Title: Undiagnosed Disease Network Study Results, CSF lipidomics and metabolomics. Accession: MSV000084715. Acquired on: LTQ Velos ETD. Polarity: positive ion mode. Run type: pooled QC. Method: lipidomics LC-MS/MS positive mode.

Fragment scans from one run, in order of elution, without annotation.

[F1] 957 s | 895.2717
dominant (> 60 %) at m/z 450.068	451.163	765.516	810.412	858.907.
major (25–60 %) at m/z 257.104	449.109	541.337	543.277	598.907	607.501	697.797	836.573	886.171.

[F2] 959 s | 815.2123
dominant (> 60 %) at m/z 697.636.
major (25–60 %) at m/z 757.164	797.617.
minor (5–25 %) at m/z 355.155	429.200	503.025	682.879	699.420	730.230	755.259	777.268	796.771	798.339	801.679.

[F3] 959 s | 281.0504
dominant (> 60 %) at m/z 206.161	207.158	263.205.
major (25–60 %) at m/z 169.137	205.089.
minor (5–25 %) at m/z 81.048	149.168	150.100	151.142	185.179	223.055	245.309	246.297	266.943.

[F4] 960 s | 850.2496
dominant (> 60 %) at m/z 355.070.
major (25–60 %) at m/z 266.998	281.051	285.009	341.017.
minor (5–25 %) at m/z 223.062	225.043	299.060	359.029	429.086	538.871	548.245	666.742	755.279.

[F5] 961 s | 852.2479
dominant (> 60 %) at m/z 817.225.
major (25–60 %) at m/z 355.059	356.111	816.496.
minor (5–25 %) at m/z 281.120	357.152	371.177	373.266	431.174	447.239	505.161	579.121	595.152	815.422.

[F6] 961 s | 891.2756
dominant (> 60 %) at m/z 833.440	873.811.
major (25–60 %) at m/z 348.943	760.134	763.919	805.675	807.198	830.453	831.585	835.610	848.467	850.962	855.558	872.631.

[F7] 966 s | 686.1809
dominant (> 60 %) at m/z 281.051	355.070.
major (25–60 %) at m/z 223.064	299.062.
minor (5–25 %) at m/z 207.032	225.043	266.999	285.009	297.082	341.018	359.029	429.088.
trace (≤ 5 %) at m/z 149.045	371.101.

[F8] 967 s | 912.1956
dominant (> 60 %) at m/z 283.019	343.195.
major (25–60 %) at m/z 132.842	208.801	220.221	275.828	332.114	401.158	470.848	578.439	683.116	750.760	871.665.

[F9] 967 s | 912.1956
dominant (> 60 %) at m/z 877.136.
major (25–60 %) at m/z 786.984	876.501.
minor (5–25 %) at m/z 651.592	771.024	826.968	845.133	851.783	853.713	859.262	875.528	877.913	893.717	894.484.

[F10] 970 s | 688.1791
dominant (> 60 %) at m/z 223.064	281.051	355.070	357.068.
major (25–60 %) at m/z 225.057	282.051	283.048	299.061	356.071.
minor (5–25 %) at m/z 224.064	285.010	301.059	343.015	431.086.

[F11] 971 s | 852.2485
dominant (> 60 %) at m/z 817.146.
minor (5–25 %) at m/z 281.024	355.130	356.054	357.047	371.088	373.130	429.036	431.053	445.260	447.120	503.200	634.444	815.747.

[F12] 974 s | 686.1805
dominant (> 60 %) at m/z 281.051	355.070.
major (25–60 %) at m/z 223.064	299.062.
minor (5–25 %) at m/z 207.032	225.043	266.999	285.010	297.082	341.017	359.028	429.088.
trace (≤ 5 %) at m/z 149.044	371.102.

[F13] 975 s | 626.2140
dominant (> 60 %) at m/z 355.070.
major (25–60 %) at m/z 223.063	281.051.
minor (5–25 %) at m/z 266.999	285.009	299.061	341.017	359.029	429.089.
trace (≤ 5 %) at m/z 149.044	207.032	225.044	297.081	371.107.

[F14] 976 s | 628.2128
dominant (> 60 %) at m/z 373.073.
major (25–60 %) at m/z 371.049	372.057	447.095.
minor (5–25 %) at m/z 223.072	355.018	355.994	357.043	445.117	446.100	521.080.
trace (≤ 5 %) at m/z 225.070	431.189	611.465.

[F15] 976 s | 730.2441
dominant (> 60 %) at m/z 341.018	355.070.
major (25–60 %) at m/z 281.051	359.028.
minor (5–25 %) at m/z 147.066	149.045	221.084	223.064	225.043	251.095	266.999	285.010	299.062	429.088.

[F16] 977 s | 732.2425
dominant (> 60 %) at m/z 355.070	357.067.
major (25–60 %) at m/z 281.051	341.017	342.018	343.015	356.070	361.026.
minor (5–25 %) at m/z 149.045	223.064	266.999	285.010	359.029	431.085.

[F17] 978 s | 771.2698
dominant (> 60 %) at m/z 683.041	685.947	711.221	753.585.
major (25–60 %) at m/z 518.324	549.089	608.895	673.521	689.279	702.196	713.440	752.446.
minor (5–25 %) at m/z 562.184	708.403.

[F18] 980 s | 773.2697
dominant (> 60 %) at m/z 569.303	684.898	690.080	755.512.
major (25–60 %) at m/z 221.000	313.013	401.127	504.330	518.451	549.879	585.452	625.324	716.128	751.320.

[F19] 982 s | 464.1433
dominant (> 60 %) at m/z 343.015.
major (25–60 %) at m/z 361.026	431.086.
minor (5–25 %) at m/z 147.065	149.045	341.017	342.018	359.028	360.030	404.321.
trace (≤ 5 %) at m/z 149.062	150.044	151.041	225.059.

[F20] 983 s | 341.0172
dominant (> 60 %) at m/z 341.018.
minor (5–25 %) at m/z 324.987.
trace (≤ 5 %) at m/z 326.966.

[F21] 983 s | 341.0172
dominant (> 60 %) at m/z 324.997.
trace (≤ 5 %) at m/z 73.088	323.314	326.964.

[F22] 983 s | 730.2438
dominant (> 60 %) at m/z 341.017	355.070.
major (25–60 %) at m/z 281.051	359.028.
minor (5–25 %) at m/z 147.065	149.045	221.084	223.063	225.043	251.095	266.999	285.009	299.062	429.088.

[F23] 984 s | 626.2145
dominant (> 60 %) at m/z 355.070.
major (25–60 %) at m/z 223.064	281.050.
minor (5–25 %) at m/z 135.936	225.045	267.000	267.055	285.009	299.061	304.067	325.969	341.016	359.031.
trace (≤ 5 %) at m/z 526.119.

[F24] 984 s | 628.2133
dominant (> 60 %) at m/z 373.030.
major (25–60 %) at m/z 371.102	372.055	447.098.
minor (5–25 %) at m/z 355.053	357.024	445.104	446.122	521.143	611.421.
trace (≤ 5 %) at m/z 221.159	223.064	263.104	356.076.

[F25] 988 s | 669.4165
dominant (> 60 %) at m/z 611.395.
trace (≤ 5 %) at m/z 303.839	398.825	505.205	509.266	548.231	568.115	573.021	579.194	609.290	613.216	633.324	637.407	651.682.

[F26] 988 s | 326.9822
dominant (> 60 %) at m/z 326.984.
trace (≤ 5 %) at m/z 310.962	311.960.

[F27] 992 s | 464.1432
dominant (> 60 %) at m/z 343.015.
major (25–60 %) at m/z 361.026	431.086.
minor (5–25 %) at m/z 147.065	149.045	151.041	226.747	298.233	324.973	341.018	342.017	359.024	359.390	404.319.

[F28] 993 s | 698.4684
dominant (> 60 %) at m/z 611.318.
minor (5–25 %) at m/z 610.021.
trace (≤ 5 %) at m/z 311.372	355.187	367.139	371.149	453.294	475.023	475.982	535.963	613.020	637.931	640.089	681.652.

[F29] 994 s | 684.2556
dominant (> 60 %) at m/z 355.070.
minor (5–25 %) at m/z 149.045	221.084	223.063	266.998	281.051	285.009	299.061	341.017	359.028	400.984.
trace (≤ 5 %) at m/z 371.101	415.035	429.089.

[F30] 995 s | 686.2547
dominant (> 60 %) at m/z 355.070	357.067.
major (25–60 %) at m/z 281.050	356.070.
minor (5–25 %) at m/z 221.084	223.064	266.999	268.996	283.047	285.008	287.007	299.064	341.017	343.015.

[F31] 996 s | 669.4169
dominant (> 60 %) at m/z 611.484.
minor (5–25 %) at m/z 315.100	453.333	610.872	651.522	652.694	659.953.
trace (≤ 5 %) at m/z 318.278	554.043	612.277	613.347	633.882	643.055	650.866.

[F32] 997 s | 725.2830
dominant (> 60 %) at m/z 665.383.
major (25–60 %) at m/z 666.435.
minor (5–25 %) at m/z 417.179	640.116	707.521.
trace (≤ 5 %) at m/z 310.334	355.764	461.505	539.424	631.349	641.154	643.516	667.470	673.171.

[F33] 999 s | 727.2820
dominant (> 60 %) at m/z 499.370	517.321.
major (25–60 %) at m/z 667.375.
minor (5–25 %) at m/z 184.145	289.100	491.416	576.414	643.345	668.363	683.650	708.617	709.762	710.485.
trace (≤ 5 %) at m/z 612.647.

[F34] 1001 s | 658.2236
dominant (> 60 %) at m/z 237.079.
major (25–60 %) at m/z 238.080	239.076.
minor (5–25 %) at m/z 163.061.
trace (≤ 5 %) at m/z 165.056	311.098	312.098	313.095.

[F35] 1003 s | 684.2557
dominant (> 60 %) at m/z 355.070.
minor (5–25 %) at m/z 149.044	221.084	223.063	266.999	281.051	285.009	299.062	341.018	359.028	400.986.
trace (≤ 5 %) at m/z 239.094	415.036	429.089.

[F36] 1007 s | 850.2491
dominant (> 60 %) at m/z 519.093	593.117.
major (25–60 %) at m/z 355.048	371.058	429.061	445.091	503.097	577.055	815.116.
minor (5–25 %) at m/z 267.007	281.048	297.090	340.993	799.093.

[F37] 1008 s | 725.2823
dominant (> 60 %) at m/z 665.375.
major (25–60 %) at m/z 640.219	666.659	707.480	708.522	717.155.
minor (5–25 %) at m/z 607.373	631.792	641.244	643.368	667.623	680.719	689.453	706.528.

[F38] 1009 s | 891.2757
dominant (> 60 %) at m/z 805.583	806.237	833.337.
major (25–60 %) at m/z 675.047	830.795	831.739	855.275	859.682	866.094	872.609	873.721.
minor (5–25 %) at m/z 444.907	809.237	881.831.

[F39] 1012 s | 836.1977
dominant (> 60 %) at m/z 355.070	400.984	475.003.
major (25–60 %) at m/z 147.066	149.045	221.084	223.064	281.051	341.017.
minor (5–25 %) at m/z 285.009	299.061	415.036	418.995	489.056.

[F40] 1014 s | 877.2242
dominant (> 60 %) at m/z 819.403	860.923.
major (25–60 %) at m/z 791.929	792.746	817.598	841.542	845.107	858.970	859.793.
minor (5–25 %) at m/z 595.232	658.564	756.738	818.666	847.585.

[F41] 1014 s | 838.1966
dominant (> 60 %) at m/z 803.127.
minor (5–25 %) at m/z 565.079	581.062	655.144	787.087.
trace (≤ 5 %) at m/z 355.171	357.101	563.142	564.096	579.109	580.176	653.120	654.157	801.677.

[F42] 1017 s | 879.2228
dominant (> 60 %) at m/z 794.093	822.421	847.323	861.070.
major (25–60 %) at m/z 432.937	442.147	628.504	759.130	763.258	819.472	821.375	823.546	843.038	863.081.

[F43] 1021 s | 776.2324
dominant (> 60 %) at m/z 503.074.
major (25–60 %) at m/z 429.104	727.159.
minor (5–25 %) at m/z 281.035	299.116	355.043	371.088	445.165	519.145	711.188	725.220	741.157.
trace (≤ 5 %) at m/z 237.108	341.024.

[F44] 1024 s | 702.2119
dominant (> 60 %) at m/z 184.073.
minor (5–25 %) at m/z 90.106	103.915	133.085	175.996	194.993	223.063	281.050	327.971	358.711	476.832	595.647.

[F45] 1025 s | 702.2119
dominant (> 60 %) at m/z 685.622.
major (25–60 %) at m/z 184.071	371.175	373.188	503.412	644.576	684.542.
minor (5–25 %) at m/z 355.105	372.137	429.238	445.076	642.289	667.048	683.598.

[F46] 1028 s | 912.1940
dominant (> 60 %) at m/z 283.019.
major (25–60 %) at m/z 284.022.
minor (5–25 %) at m/z 285.023	342.309	629.542	651.523.
trace (≤ 5 %) at m/z 203.053	265.008	266.011	341.305	343.310	628.541	650.518	652.525.

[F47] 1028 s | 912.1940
dominant (> 60 %) at m/z 651.504.
major (25–60 %) at m/z 650.530	877.076.
minor (5–25 %) at m/z 283.004	284.032	355.056	429.119	430.025	431.056	629.642	649.552	652.535	787.004	859.061.

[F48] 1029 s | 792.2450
dominant (> 60 %) at m/z 743.059.
major (25–60 %) at m/z 505.089.
minor (5–25 %) at m/z 281.038	355.122	357.139	371.125	373.135	429.110	430.114	431.074	447.070	503.064	504.043	757.133.

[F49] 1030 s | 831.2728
dominant (> 60 %) at m/z 711.652.
major (25–60 %) at m/z 469.154	609.044	713.338	742.866.
minor (5–25 %) at m/z 184.021	508.443	529.181	677.545	708.810	771.509	795.267	812.986	813.704.

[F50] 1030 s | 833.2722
dominant (> 60 %) at m/z 741.977.
major (25–60 %) at m/z 340.943	356.155	497.432	553.270	654.280	748.552	815.610.
minor (5–25 %) at m/z 590.691	733.520	741.038	749.316	795.356	797.927.

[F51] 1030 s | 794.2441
dominant (> 60 %) at m/z 745.132.
major (25–60 %) at m/z 505.105	507.061	744.495	759.177.
minor (5–25 %) at m/z 283.118	373.077	431.030	432.054	433.095	447.067	504.095	506.063	743.371.

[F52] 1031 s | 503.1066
dominant (> 60 %) at m/z 149.045	281.051.
major (25–60 %) at m/z 147.066	299.062	326.966	415.036.
minor (5–25 %) at m/z 167.055	221.084	341.018	344.976	359.028.
trace (≤ 5 %) at m/z 239.095	324.983	399.006.

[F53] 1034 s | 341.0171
dominant (> 60 %) at m/z 324.956	326.021.
minor (5–25 %) at m/z 281.141	283.030	285.302	323.185	326.995.
trace (≤ 5 %) at m/z 73.052	83.099	111.079	129.024	273.317	299.124	301.050.

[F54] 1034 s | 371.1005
dominant (> 60 %) at m/z 266.999	285.009	355.070.
minor (5–25 %) at m/z 149.044	281.050	299.062.
trace (≤ 5 %) at m/z 94.049	110.037	196.018	233.022	268.977	271.161	279.236	339.040.

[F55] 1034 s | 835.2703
dominant (> 60 %) at m/z 533.404	750.904	777.155	800.222.
major (25–60 %) at m/z 354.929	371.091	375.026	428.523	588.187	683.632	702.952	758.198	815.036	819.022.

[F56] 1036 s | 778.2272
dominant (> 60 %) at m/z 355.070.
major (25–60 %) at m/z 223.063	281.051	285.009	299.061	341.017.
minor (5–25 %) at m/z 149.044	207.032	225.043	266.999	359.028	429.089.
trace (≤ 5 %) at m/z 147.065	371.102.

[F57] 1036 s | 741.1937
dominant (> 60 %) at m/z 681.583	682.567.
major (25–60 %) at m/z 281.167	429.184	503.184.
minor (5–25 %) at m/z 299.089	475.063	549.248	637.227	656.392	697.369	711.804	723.381	724.797.

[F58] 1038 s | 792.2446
dominant (> 60 %) at m/z 743.179.
major (25–60 %) at m/z 505.103	757.168.
minor (5–25 %) at m/z 281.028	371.062	373.113	429.023	430.073	431.157	447.092	503.079	504.143	521.202	742.345.

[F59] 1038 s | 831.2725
dominant (> 60 %) at m/z 771.509.
minor (5–25 %) at m/z 283.273	441.410	460.435	609.148	628.993	645.619	647.724	690.414	768.763	769.456	773.445	799.290	813.487.

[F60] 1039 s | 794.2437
dominant (> 60 %) at m/z 745.177.
major (25–60 %) at m/z 505.042	744.558	759.139.
minor (5–25 %) at m/z 357.061	431.021	432.138	447.131	504.168	506.198	507.184	522.263	729.159	743.746.

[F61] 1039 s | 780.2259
dominant (> 60 %) at m/z 184.073.
minor (5–25 %) at m/z 266.999	281.051	285.009	341.014	355.070	356.071	357.068.
trace (≤ 5 %) at m/z 223.066	299.062	343.013	501.408	542.576	653.242.

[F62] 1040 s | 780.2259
dominant (> 60 %) at m/z 445.035	447.064.
major (25–60 %) at m/z 184.013	355.020	371.002	372.045	373.070	431.063	446.178.
minor (5–25 %) at m/z 356.019	357.014	429.134	430.172	521.108.

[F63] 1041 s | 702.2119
dominant (> 60 %) at m/z 595.067.
major (25–60 %) at m/z 667.160.
minor (5–25 %) at m/z 503.275	563.019	579.058	651.112	666.297	684.255	685.331.
trace (≤ 5 %) at m/z 371.106	593.744	616.856	642.323	683.646.

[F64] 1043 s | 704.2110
dominant (> 60 %) at m/z 597.193.
major (25–60 %) at m/z 596.202	669.220.
minor (5–25 %) at m/z 184.074	391.986	494.289	565.239	581.157	595.269	619.157	653.260	656.574	667.675	686.279.

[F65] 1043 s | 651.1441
dominant (> 60 %) at m/z 149.045	221.084	400.984.
major (25–60 %) at m/z 147.065	341.017	355.070	475.002.
minor (5–25 %) at m/z 207.032	225.043	239.095	281.051	285.009	359.028	418.995.

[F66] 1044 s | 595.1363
dominant (> 60 %) at m/z 402.982.
major (25–60 %) at m/z 149.045	163.060	400.983	401.984.
minor (5–25 %) at m/z 147.065	167.018	186.117	221.083	223.083	237.078	342.955	420.993	486.452.

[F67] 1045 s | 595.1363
dominant (> 60 %) at m/z 562.996.
major (25–60 %) at m/z 474.988	490.021	491.029	578.958.
minor (5–25 %) at m/z 221.143	341.019	401.011	401.976	403.053	489.034	507.095.
trace (≤ 5 %) at m/z 492.197	576.691.

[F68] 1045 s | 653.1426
dominant (> 60 %) at m/z 149.045	221.084.
major (25–60 %) at m/z 147.065	223.080	341.017	400.984	402.983	477.003.
minor (5–25 %) at m/z 222.084	225.043	239.095	343.016	357.067	401.984.

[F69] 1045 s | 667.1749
dominant (> 60 %) at m/z 651.042.
minor (5–25 %) at m/z 563.080	606.884	609.630	648.654	649.525	659.058.
trace (≤ 5 %) at m/z 221.134	355.185	427.783	542.617	582.095	631.525	651.687.

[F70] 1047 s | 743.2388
dominant (> 60 %) at m/z 146.982.
major (25–60 %) at m/z 537.478	559.458.
minor (5–25 %) at m/z 147.985	148.986	535.473	536.476	538.483	558.456	560.463	683.450.
trace (≤ 5 %) at m/z 111.916	557.451	682.452.

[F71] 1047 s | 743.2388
dominant (> 60 %) at m/z 683.497.
minor (5–25 %) at m/z 559.504	682.466	684.511.
trace (≤ 5 %) at m/z 537.536	557.647	558.523	560.517	708.332	725.525.

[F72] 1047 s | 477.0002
dominant (> 60 %) at m/z 477.001.
minor (5–25 %) at m/z 192.115	460.968.
trace (≤ 5 %) at m/z 99.046	113.089	124.854	173.957	191.201	325.313	354.244	369.944	373.060	435.143	459.979.

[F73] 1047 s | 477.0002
dominant (> 60 %) at m/z 459.178	460.073	461.073.
major (25–60 %) at m/z 192.198	462.091.
minor (5–25 %) at m/z 170.178	193.063	207.174	247.291	291.287	317.180	418.740	444.379	445.544.

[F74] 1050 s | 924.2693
dominant (> 60 %) at m/z 355.070.
major (25–60 %) at m/z 281.051	285.009	341.017	359.028.
minor (5–25 %) at m/z 147.065	149.044	207.032	221.083	223.063	225.043	266.999	299.061	429.088.

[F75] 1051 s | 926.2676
dominant (> 60 %) at m/z 355.069.
major (25–60 %) at m/z 266.998	281.051	285.010	341.017	356.070	357.067.
minor (5–25 %) at m/z 149.044	223.063	225.044	342.019	343.015	359.028	361.026.

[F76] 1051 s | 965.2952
dominant (> 60 %) at m/z 725.306	879.397	880.530	941.305.
major (25–60 %) at m/z 644.304	740.881	742.346	743.260	802.972	825.593	907.496.
minor (5–25 %) at m/z 343.191	512.449	883.433.

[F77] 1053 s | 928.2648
dominant (> 60 %) at m/z 893.255.
major (25–60 %) at m/z 431.130.
minor (5–25 %) at m/z 343.020	355.060	356.081	357.085	358.107	373.093	429.107	430.141	432.147	433.103	447.129	892.303.

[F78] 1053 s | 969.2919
dominant (> 60 %) at m/z 826.524.
major (25–60 %) at m/z 448.873	834.378	874.921	953.268.
minor (5–25 %) at m/z 300.042	540.957	559.154	615.252	741.624	819.497	839.341	850.378	852.619.

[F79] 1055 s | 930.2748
dominant (> 60 %) at m/z 895.074.
minor (5–25 %) at m/z 432.126.

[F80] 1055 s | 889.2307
dominant (> 60 %) at m/z 429.128.
major (25–60 %) at m/z 341.075	355.082.
minor (5–25 %) at m/z 267.156	281.146	285.068	359.102	503.378	740.558	804.625	830.701	872.937.
trace (≤ 5 %) at m/z 846.670	853.196.

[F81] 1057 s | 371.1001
dominant (> 60 %) at m/z 266.999	285.009	355.070.
minor (5–25 %) at m/z 149.045	281.051	299.062.
trace (≤ 5 %) at m/z 91.057	223.063	268.978	339.039.

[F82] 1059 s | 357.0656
dominant (> 60 %) at m/z 267.982	269.002.
major (25–60 %) at m/z 266.959.
minor (5–25 %) at m/z 269.938	270.915	285.069	286.023	286.994	339.999	341.087.
trace (≤ 5 %) at m/z 342.031.

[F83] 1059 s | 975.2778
dominant (> 60 %) at m/z 543.140	889.466	916.391	957.233.
major (25–60 %) at m/z 429.160	531.111	541.225	542.155	859.810	890.594	915.338	937.386	939.149	959.189.

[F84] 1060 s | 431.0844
dominant (> 60 %) at m/z 343.015.
major (25–60 %) at m/z 361.026.
minor (5–25 %) at m/z 147.065	149.045	151.042	326.984	341.018	342.018	359.028	360.029	431.087.
trace (≤ 5 %) at m/z 149.062	150.044	227.039.

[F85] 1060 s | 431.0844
dominant (> 60 %) at m/z 342.971.
minor (5–25 %) at m/z 341.033	342.057	360.983.
trace (≤ 5 %) at m/z 343.890	358.929	360.004.

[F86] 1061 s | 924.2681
dominant (> 60 %) at m/z 355.070.
major (25–60 %) at m/z 281.051	341.017.
minor (5–25 %) at m/z 147.066	149.044	221.085	223.063	225.043	266.999	285.010	299.062	359.028	429.089.
trace (≤ 5 %) at m/z 415.036.

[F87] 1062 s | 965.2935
dominant (> 60 %) at m/z 882.747.
major (25–60 %) at m/z 908.111.
minor (5–25 %) at m/z 263.757	355.139	473.103	503.408	694.523	710.348	789.016	845.855	879.517	880.848	906.836	907.484.

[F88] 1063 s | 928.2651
dominant (> 60 %) at m/z 893.056.
major (25–60 %) at m/z 431.145.
minor (5–25 %) at m/z 355.223	356.121	357.103	357.965	371.133	373.051	429.162	430.086	432.038	433.154	447.075	891.398.

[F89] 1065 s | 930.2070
dominant (> 60 %) at m/z 896.217.

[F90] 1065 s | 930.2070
dominant (> 60 %) at m/z 895.289.
major (25–60 %) at m/z 431.079	894.552.
minor (5–25 %) at m/z 373.160	432.143	433.183.

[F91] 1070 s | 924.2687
dominant (> 60 %) at m/z 355.070.
major (25–60 %) at m/z 281.050	341.017.
minor (5–25 %) at m/z 149.044	223.063	225.044	266.998	285.009	299.063	339.185	359.028	371.101	415.050	429.085.
